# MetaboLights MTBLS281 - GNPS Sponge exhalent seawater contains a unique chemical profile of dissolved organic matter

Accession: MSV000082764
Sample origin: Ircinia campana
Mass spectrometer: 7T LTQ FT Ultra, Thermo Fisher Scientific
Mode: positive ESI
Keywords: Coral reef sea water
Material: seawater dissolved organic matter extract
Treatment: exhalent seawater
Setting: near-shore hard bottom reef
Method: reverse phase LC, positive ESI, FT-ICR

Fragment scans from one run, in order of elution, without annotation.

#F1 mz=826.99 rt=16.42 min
tall, > 33 %: 663.254,783.031,808.125,812.072 | medium, 8–33 %: 493.409,518.325,565.384,579.591,595.177,617.980,627.874,698.173,699.536,748.283,763.909,773.165,791.364,808.657,809.166 | short, ≤ 8 %: 269.123,333.190,456.039,495.710,507.954,531.357,577.001,772.117,780.222,782.038,790.172

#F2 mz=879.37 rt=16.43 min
tall, > 33 %: 333.010,789.558,817.302,829.167,835.087,843.345,860.995,861.700 | medium, 8–33 %: 284.070,507.558,547.372,586.156,595.066,613.455,687.028,717.194,718.155,751.600,752.155,816.773,825.417,847.115 | short, ≤ 8 %: 393.000,599.167

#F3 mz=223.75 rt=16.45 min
tall, > 33 %: 163.035,176.973,205.030,206.035 | medium, 8–33 %: 139.021,148.944,151.022,165.044,167.065,173.100,178.003,182.790,186.979,191.098,194.969,196.174 | short, ≤ 8 %: 121.066,135.049,137.017,148.157,160.874,164.066,174.063,179.041,180.017,181.148,191.968

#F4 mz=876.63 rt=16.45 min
tall, > 33 %: 839.955,858.209 | medium, 8–33 %: 334.350,456.361,597.067,614.616,626.142,683.963,743.521,822.560,832.170,840.927,844.809 | short, ≤ 8 %: 332.377,495.291,837.786

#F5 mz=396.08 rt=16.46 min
tall, > 33 %: 351.081,377.200,378.082,379.028 | medium, 8–33 %: 283.194,332.372,333.270,350.111,353.058,354.151,359.120,360.120,361.059,368.278 | short, ≤ 8 %: 146.122,173.052,233.139,241.059,248.115,250.202,252.129,258.234,269.928,270.907,279.062,289.305,299.027,307.084,308.199,315.173,316.172,322.358,339.907,343.166,349.284,352.054

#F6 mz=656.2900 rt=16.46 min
tall, > 33 %: 638.003 | medium, 8–33 %: 602.668,638.547,639.147 | short, ≤ 8 %: 237.230,342.987,435.256,461.154,492.513,511.210,517.384,533.954,558.898,568.447,611.195,612.561,619.272,621.265,623.987,627.982,647.879

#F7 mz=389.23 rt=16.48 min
tall, > 33 %: 181.068,209.101,371.117 | medium, 8–33 %: 180.040,193.087 | short, ≤ 8 %: 153.091,165.916,179.104,259.156,343.223,345.259,353.112

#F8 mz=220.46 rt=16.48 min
tall, > 33 %: 202.064,203.068 | medium, 8–33 %: 160.056,161.006,162.989,164.109,165.004,175.128,176.156,178.100,179.035,192.148,193.068 | short, ≤ 8 %: 128.058,136.176,137.183,137.844,148.049,149.010,150.038,176.900,187.987,191.065,204.134,205.217,218.211

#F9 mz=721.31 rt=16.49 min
tall, > 33 %: 703.159 | medium, 8–33 %: 333.145,524.861,659.263,686.184 | short, ≤ 8 %: 268.824,369.012,405.900,427.161,431.237,441.130,498.932,570.019,613.167,641.135,677.174,685.200

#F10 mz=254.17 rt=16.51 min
tall, > 33 %: 194.028,212.045 | medium, 8–33 %: 236.092 | short, ≤ 8 %: 210.059

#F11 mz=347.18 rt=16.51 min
tall, > 33 %: 329.102 | medium, 8–33 %: 301.118,311.075,328.226 | short, ≤ 8 %: 265.226,283.032

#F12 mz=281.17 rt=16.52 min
tall, > 33 %: 263.106 | medium, 8–33 %: 221.091,234.999,245.140,253.140 | short, ≤ 8 %: 202.947,209.148,219.143,223.187,225.017,239.144,249.091,264.080,266.148
